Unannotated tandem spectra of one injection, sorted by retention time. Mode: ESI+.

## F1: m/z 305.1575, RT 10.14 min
80.047 9
84.046 5
130.053 6
140.070 9
188.916 7
303.142 14
305.158 100

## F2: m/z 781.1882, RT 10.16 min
140.068 11
148.060 10
170.042 7
223.063 5
285.010 7
299.064 11
342.015 4
343.016 3
355.071 14
356.072 15
357.070 12
358.073 4
359.028 4
361.025 4
371.101 5
372.100 3
431.088 3
781.189 100

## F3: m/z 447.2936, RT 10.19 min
84.043 4
102.058 5
118.087 17
130.051 7
140.067 7
148.061 12
149.022 6
185.956 5
209.980 7
211.980 5
301.962 5
315.021 5
349.941 6
445.276 55
447.293 100

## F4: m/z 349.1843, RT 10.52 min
102.058 5
136.929 4
164.930 4
203.948 7
257.897 4
347.133 4
347.167 11
347.203 6
349.184 100

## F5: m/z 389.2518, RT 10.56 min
139.076 5
140.070 12
142.949 7
192.023 10
387.237 18
389.253 100

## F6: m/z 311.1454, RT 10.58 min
123.117 35
136.929 25
140.067 59
160.989 27
164.930 100
237.113 22

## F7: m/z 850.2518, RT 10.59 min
223.064 24
225.044 8
267.001 8
281.051 19
285.011 15
297.083 9
299.064 24
341.019 14
355.071 100
356.072 43
357.070 22
359.029 26
360.029 10
371.102 39
372.101 11
429.089 23
430.089 10
445.121 10

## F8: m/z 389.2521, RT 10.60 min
138.067 5
140.068 6
251.093 4
387.238 22
389.252 100

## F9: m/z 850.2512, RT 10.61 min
118.087 13
140.069 24
148.062 22
223.065 16
267.000 13
281.052 25
299.063 30
341.017 24
355.070 100
356.068 37
357.069 22
359.031 34
360.033 20
371.102 33
372.100 21
373.087 17
429.090 26
445.118 14

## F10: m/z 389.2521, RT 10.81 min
117.957 5
118.087 5
387.201 6
387.236 21
389.251 100

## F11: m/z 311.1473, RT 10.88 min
109.064 26
140.068 100
164.929 46
214.006 28
268.303 23

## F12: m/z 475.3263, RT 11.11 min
84.043 1
102.054 1
117.962 1
118.087 2
130.046 2
140.068 10
141.069 1
142.948 1
148.062 4
164.932 2
210.152 1
231.962 1
247.142 1
287.917 1
455.291 2
473.316 4
475.326 100

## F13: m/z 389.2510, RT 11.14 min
91.054 4
116.001 3
140.069 12
142.946 7
146.014 3
159.991 3
192.023 7
211.099 4
239.994 3
283.949 5
387.236 33
389.250 100

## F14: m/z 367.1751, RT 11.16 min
140.069 100
149.063 42
181.086 66
203.052 43
230.041 37
251.125 56
347.171 39

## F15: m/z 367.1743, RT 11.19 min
123.042 100
140.068 46
164.931 53
179.065 48
183.063 47
193.082 37
218.016 57
223.096 52
237.110 75

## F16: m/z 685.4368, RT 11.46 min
140.068 1
685.437 100

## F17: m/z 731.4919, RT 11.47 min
69.015 2
69.046 13
123.042 5
137.061 2
140.070 6
181.085 2
495.273 4
551.336 7
552.331 3
607.391 5
663.454 6
686.439 36
687.443 100
688.447 19
689.453 3
728.465 2
729.377 3
731.501 2

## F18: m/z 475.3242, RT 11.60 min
121.100 2
140.069 12
142.939 2
164.927 2
197.080 4
214.004 4
215.008 2
219.102 3
417.301 2
457.314 2
473.201 2
473.308 4
473.342 7
475.327 100

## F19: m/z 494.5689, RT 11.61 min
117.960 3
123.041 7
134.025 3
137.059 3
140.069 9
148.068 3
158.966 3
163.073 3
164.931 6
192.025 3
237.112 4
239.095 3
318.794 4
363.796 5
408.791 5
491.330 4
492.316 6
494.567 100

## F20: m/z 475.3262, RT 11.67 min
140.069 10
164.931 4
214.010 3
473.194 2
473.279 3
473.343 14
475.327 100

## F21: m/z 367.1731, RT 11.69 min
80.025 53
123.043 48
140.070 45
164.931 100
179.067 53
186.913 54
195.103 44
237.110 66
265.112 44
293.136 39
295.158 39
365.153 65
365.199 41
367.178 83

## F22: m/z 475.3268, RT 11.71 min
123.041 1
133.088 1
140.069 14
142.946 2
186.909 1
214.005 2
264.854 1
457.328 1
473.238 2
473.318 3
473.348 5
475.327 100

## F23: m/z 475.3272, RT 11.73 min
90.977 2
123.041 3
123.080 2
140.067 19
164.928 5
197.076 2
209.079 4
214.006 4
281.137 2
473.347 7
475.327 100

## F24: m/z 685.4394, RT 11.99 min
134.019 6
140.068 20
158.965 7
164.930 8
214.009 7
237.113 9
281.995 6
357.147 6
381.186 7
683.433 12
683.625 5
683.660 6
685.437 100

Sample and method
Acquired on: maXis
Method: C18 positive ESI maXis
Run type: blank
Title: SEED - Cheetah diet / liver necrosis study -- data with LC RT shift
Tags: cheetah, liver, diet, food, fecal, retention time shift
